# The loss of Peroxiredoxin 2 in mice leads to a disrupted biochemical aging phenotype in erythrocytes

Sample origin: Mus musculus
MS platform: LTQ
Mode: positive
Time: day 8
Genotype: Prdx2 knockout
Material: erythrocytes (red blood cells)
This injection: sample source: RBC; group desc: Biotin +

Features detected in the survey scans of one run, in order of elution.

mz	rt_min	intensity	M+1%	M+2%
393.4	2.84	1.9e4	-	-
371.3	2.84	1.1e4	-	-
407.3	2.86	2.2e4	-	-
271.1	2.86	1.3e4	-	-
243.1	2.86	1.0e4	-	-
121.1	2.87	3.9e4	-	-
226.2	2.87	1.0e4	-	-
149.1	2.87	5.5e4	-	-
416.2	2.87	1.3e4	-	-
426.3	2.88	1.1e4	-	-
312.1	2.89	1.3e4	-	-
198.1	2.89	5.2e4	-	-
211.0	2.89	2.2e4	-	-
242.1	2.89	1.0e4	-	-
255.2	2.90	1.3e4	-	-
408.4	2.90	1.1e4	-	-
274.1	2.90	9.5e3	-	-
208.1	2.92	2.4e4	-	-
125.2	2.92	1.2e4	-	-
364.9	2.92	4.4e4	33	11
347.1	2.92	2.7e4	-	-
162.1	2.92	2.3e4	-	-
348.2	2.92	1.7e4	-	-
412.6	2.92	1.6e4	-	-
278.2	2.92	1.2e4	-	-
364.2	2.92	1.2e4	-	-
387.1	2.92	1.1e4	-	-
415.3	2.93	2.3e4	-	-
381.5	2.93	1.0e4	-	-
377.0	2.94	1.4e4	-	-
639.7	2.95	6.3e4	56	20
266.1	2.95	2.4e4	-	-
305.1	2.95	2.0e4	-	-
445.1	2.95	1.6e4	-	-
372.2	2.95	1.3e4	-	-
385.3	2.95	1.2e4	-	-
379.6	2.95	1.1e4	-	-
495.3	2.95	9.9e3	-	-
588.5	2.95	9.6e3	54	-
637.7	2.96	8.3e4	-	-
638.7	2.96	6.3e4	-	-
413.8	2.96	2.9e4	-	-
351.8	2.96	2.1e4	-	-
429.8	2.96	1.7e4	-	-
427.0	2.96	1.6e4	33	-
354.0	2.96	1.5e4	-	-
481.9	2.96	1.4e4	-	-
369.3	2.96	1.2e4	-	-
377.9	2.96	1.1e4	-	-
361.1	2.96	1.1e4	-	-
389.6	2.96	1.1e4	-	-
350.1	2.96	1.0e4	-	-
359.0	2.96	9.8e3	-	-
318.1	2.96	3.5e4	-	-
305.9	2.96	3.1e4	-	-
268.1	2.96	3.0e4	-	-
303.9	2.96	2.9e4	-	-
378.9	2.96	1.1e4	-	-
131.2	2.97	2.1e4	-	-
413.2	2.97	1.6e4	-	-
114.2	2.98	5.2e4	-	-
426.1	2.98	1.8e4	-	-
258.1	2.98	1.1e4	-	-
187.0	2.98	2.9e4	-	-
432.2	2.99	7.5e4	23	6
142.1	2.99	7.5e4	-	-
214.0	2.99	7.0e4	-	-
213.0	2.99	4.1e4	-	-
219.1	2.99	4.1e4	-	-
143.2	2.99	2.7e4	-	-
215.1	2.99	2.5e4	-	-
232.2	2.99	2.2e4	-	-
216.1	2.99	1.9e4	-	-
446.2	3.00	7.5e4	25	7
218.1	3.00	3.7e4	-	-
194.1	3.00	3.4e4	-	-
294.2	3.00	1.2e4	-	-
293.5	3.00	9.7e3	-	-
408.3	3.01	9.5e3	-	-
280.2	3.01	2.3e4	-	-
281.2	3.01	1.2e4	-	-
460.2	3.01	9.6e3	-	-
278.4	3.02	1.8e4	-	-
425.7	3.02	1.7e4	-	-
360.2	3.02	1.6e4	-	-
359.2	3.03	1.7e4	-	-
158.2	3.03	1.8e4	-	-
122.2	3.03	1.0e4	-	-
113.2	3.03	9.9e3	-	-
411.1	3.07	4.4e4	-	-
354.1	3.08	1.4e4	-	-
346.1	3.09	2.0e4	-	-
347.2	3.09	1.2e4	-	-
348.2	3.09	1.1e4	-	-
155.1	3.10	2.3e4	-	-
563.1	3.10	1.7e4	30	-
561.2	3.11	3.9e4	30	-
416.2	3.11	2.0e4	-	-
105.1	3.11	1.7e4	-	-
321.1	3.11	1.7e4	-	-
